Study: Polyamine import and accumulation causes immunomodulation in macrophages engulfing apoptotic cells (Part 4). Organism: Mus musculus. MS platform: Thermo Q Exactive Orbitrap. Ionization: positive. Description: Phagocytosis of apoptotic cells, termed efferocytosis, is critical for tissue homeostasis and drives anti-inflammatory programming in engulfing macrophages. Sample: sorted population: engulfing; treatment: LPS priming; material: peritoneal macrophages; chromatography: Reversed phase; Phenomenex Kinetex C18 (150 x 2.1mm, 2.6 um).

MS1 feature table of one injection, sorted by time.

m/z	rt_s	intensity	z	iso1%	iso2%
209.153	3	6.0e4	-	-	-
142.050	3	4.7e4	-	-	-
142.967	3	4.2e4	-	-	-
120.015	3	6.5e4	-	-	-
187.107	3	5.4e4	-	-	-
140.032	3	5.0e4	-	-	-
151.086	3	4.6e4	-	-	-
267.042	3	4.4e4	-	-	-
127.544	3	4.3e4	-	-	-
142.061	3	4.3e4	-	-	-
154.997	3	6.6e4	-	-	-
138.480	4	4.5e4	-	-	-
213.112	4	4.1e4	-	-	-
74.024	5	5.3e4	-	-	-
200.991	5	5.7e4	-	-	-
76.042	6	4.5e4	-	-	-
140.070	6	7.0e4	-	-	-
156.065	6	5.3e4	-	-	-
85.060	6	5.1e4	-	-	-
129.054	7	6.7e4	-	-	-
141.102	7	5.8e4	-	-	-
165.091	7	4.5e4	-	-	-
130.533	7	5.9e4	-	-	-
145.086	7	5.5e4	-	-	-
288.918	7	5.4e4	-	-	-
112.062	7	4.7e4	-	-	-
159.149	7	4.0e4	-	-	-
132.003	7	4.7e4	-	-	-
83.059	8	1.8e5	-	-	-
110.017	8	7.8e4	-	-	-
157.988	8	4.0e4	-	-	-
118.943	8	5.6e4	-	-	-
117.028	8	5.6e4	-	-	-
101.509	8	5.3e4	-	-	-
143.154	8	5.0e4	-	-	-
76.042	8	4.6e4	-	-	-
224.988	8	5.9e4	-	-	-
188.128	8	5.5e4	-	-	-
163.098	8	4.9e4	-	-	-
170.081	8	4.7e4	-	-	-
187.107	9	4.4e4	-	-	-
119.014	9	6.5e4	-	-	-
128.046	9	5.5e4	-	-	-
133.927	9	5.2e4	-	-	-
69.071	9	4.8e4	-	-	-
167.982	9	4.2e4	-	-	-
96.056	10	4.8e4	-	-	-
107.518	10	5.7e4	-	-	-
135.530	10	5.4e4	-	-	-
201.972	10	5.2e4	-	-	-
238.145	10	4.6e4	-	-	-
305.898	10	4.1e4	-	-	-
175.108	10	3.9e4	-	-	-
147.990	11	4.5e4	-	-	-
140.070	11	5.8e4	-	-	-
129.055	11	5.6e4	-	-	-
123.067	11	5.4e4	-	-	-
184.485	11	5.2e4	-	-	-
104.524	11	5.0e4	-	-	-
139.098	11	4.5e4	-	-	-
74.024	11	4.3e4	-	-	-
199.975	12	4.4e4	-	-	-
197.000	12	5.2e4	-	-	-
101.079	12	4.6e4	-	-	-
217.998	12	4.5e4	-	-	-
128.082	12	4.2e4	-	-	-
130.123	12	3.9e4	-	-	-
140.070	13	5.7e4	-	-	-
155.987	13	4.8e4	-	-	-
142.061	13	4.8e4	-	-	-
302.913	13	4.7e4	-	-	-
109.065	13	4.6e4	-	-	-
157.988	13	4.1e4	-	-	-
137.082	13	6.6e4	-	-	-
81.521	13	1.1e6	-	-	-
110.017	13	7.7e4	-	-	-
69.071	13	5.2e4	-	-	-
159.076	13	5.2e4	-	-	-
117.028	13	5.2e4	-	-	-
186.131	13	4.8e4	-	-	-
141.055	14	5.5e4	-	-	-
141.102	14	4.8e4	-	-	-
80.027	14	4.4e4	-	-	-
82.066	14	4.5e4	-	-	-
153.077	15	4.9e4	-	-	-
154.996	15	6.8e4	-	-	-
138.480	15	4.9e4	-	-	-
130.533	16	5.3e4	-	-	-
85.060	16	4.9e4	-	-	-
83.065	16	3.8e4	-	-	-
120.024	16	1.4e5	-	-	-
140.070	16	6.2e4	-	-	-
200.991	16	5.7e4	-	-	-
116.082	16	5.1e4	-	-	-
86.084	17	4.2e4	-	-	-
110.017	17	6.6e4	-	-	-
102.038	18	6.7e4	-	-	-
153.077	18	5.7e4	-	-	-
155.987	18	5.0e4	-	-	-
140.070	18	5.8e4	-	-	-
95.044	18	5.7e4	-	-	-
142.097	18	4.3e4	-	-	-
192.138	18	4.3e4	-	-	-
173.128	18	4.2e4	-	-	-
165.091	18	3.5e4	-	-	-
188.978	19	5.4e4	-	-	-
113.968	19	5.4e4	-	-	-
104.054	19	4.7e4	-	-	-
82.066	19	4.7e4	-	-	-
199.975	19	4.7e4	-	-	-
184.075	19	4.6e4	-	-	-
173.023	19	4.4e4	-	-	-
154.997	19	6.9e4	-	-	-
289.926	19	6.5e4	-	-	-
141.102	19	5.2e4	-	-	-
83.050	19	4.8e4	-	-	-
156.065	19	4.6e4	-	-	-
139.098	19	4.0e4	-	-	-
104.524	19	5.3e4	-	-	-
188.128	19	4.3e4	-	-	-
275.888	19	4.1e4	-	-	-
159.102	20	4.6e4	-	-	-
115.039	20	6.1e4	-	-	-
113.007	20	5.2e4	-	-	-
81.045	21	3.8e4	-	-	-
137.082	21	5.1e4	-	-	-
118.123	21	4.1e4	-	-	-
140.070	21	6.5e4	-	-	-
126.077	21	6.3e4	-	-	-
201.972	21	5.7e4	-	-	-
85.060	21	5.4e4	-	-	-
130.123	21	4.4e4	-	-	-
96.056	21	3.8e4	-	-	-
132.004	22	5.3e4	-	-	-
209.153	22	5.3e4	-	-	-
85.048	22	5.0e4	-	-	-
154.086	22	4.3e4	-	-	-
114.074	22	1.0e5	-	-	-
113.035	22	5.3e4	-	-	-
184.485	22	5.2e4	-	-	-
131.070	22	5.2e4	-	-	-
288.918	22	5.2e4	-	-	-
156.138	22	4.9e4	-	-	-
142.050	22	3.8e4	-	-	-
140.070	22	5.5e4	-	-	-
107.518	22	5.1e4	-	-	-
147.990	22	4.9e4	-	-	-
173.001	22	4.8e4	-	-	-
100.014	22	4.0e4	-	-	-
129.054	23	5.5e4	-	-	-
197.117	23	4.7e4	-	-	-
128.046	24	5.3e4	-	-	-
118.032	24	4.9e4	-	-	-
289.926	24	4.5e4	-	-	-
119.014	24	6.0e4	-	-	-
143.154	24	5.7e4	-	-	-
120.015	24	5.4e4	-	-	-
117.935	24	5.3e4	-	-	-
195.138	24	5.2e4	-	-	-
116.966	24	5.1e4	-	-	-
139.098	24	5.0e4	-	-	-
238.145	24	4.6e4	-	-	-
187.133	24	4.2e4	-	-	-
175.090	25	5.8e4	-	-	-
152.071	25	4.3e4	-	-	-
114.074	25	1.0e5	-	-	-
102.038	25	6.4e4	-	-	-
145.049	25	6.0e4	-	-	-
113.968	25	5.4e4	-	-	-
173.081	25	4.5e4	-	-	-
109.065	25	4.5e4	-	-	-
159.065	25	4.1e4	-	-	-
188.128	25	3.9e4	-	-	-
81.521	25	1.0e6	-	-	-
153.077	25	4.3e4	-	-	-
224.987	26	5.0e4	-	-	-
141.055	26	4.5e4	-	-	-
111.044	26	5.7e4	-	-	-
112.062	26	4.2e4	-	-	-
136.062	27	5.5e4	-	-	-
95.044	27	5.0e4	-	-	-
79.520	27	4.6e4	-	-	-
100.014	27	4.2e4	-	-	-
111.024	27	4.0e4	-	-	-
103.039	27	4.4e4	-	-	-
140.032	28	6.0e4	-	-	-
170.117	28	5.1e4	-	-	-
142.061	28	5.8e4	-	-	-
160.116	28	5.8e4	-	-	-
139.098	28	5.0e4	-	-	-
109.065	28	4.9e4	-	-	-
187.133	28	4.4e4	-	-	-
83.050	28	4.2e4	-	-	-
115.039	29	6.5e4	-	-	-
185.989	29	5.4e4	-	-	-
153.077	29	5.1e4	-	-	-
144.138	29	4.8e4	-	-	-
224.988	29	4.2e4	-	-	-
102.038	30	6.0e4	-	-	-
186.131	30	5.7e4	-	-	-
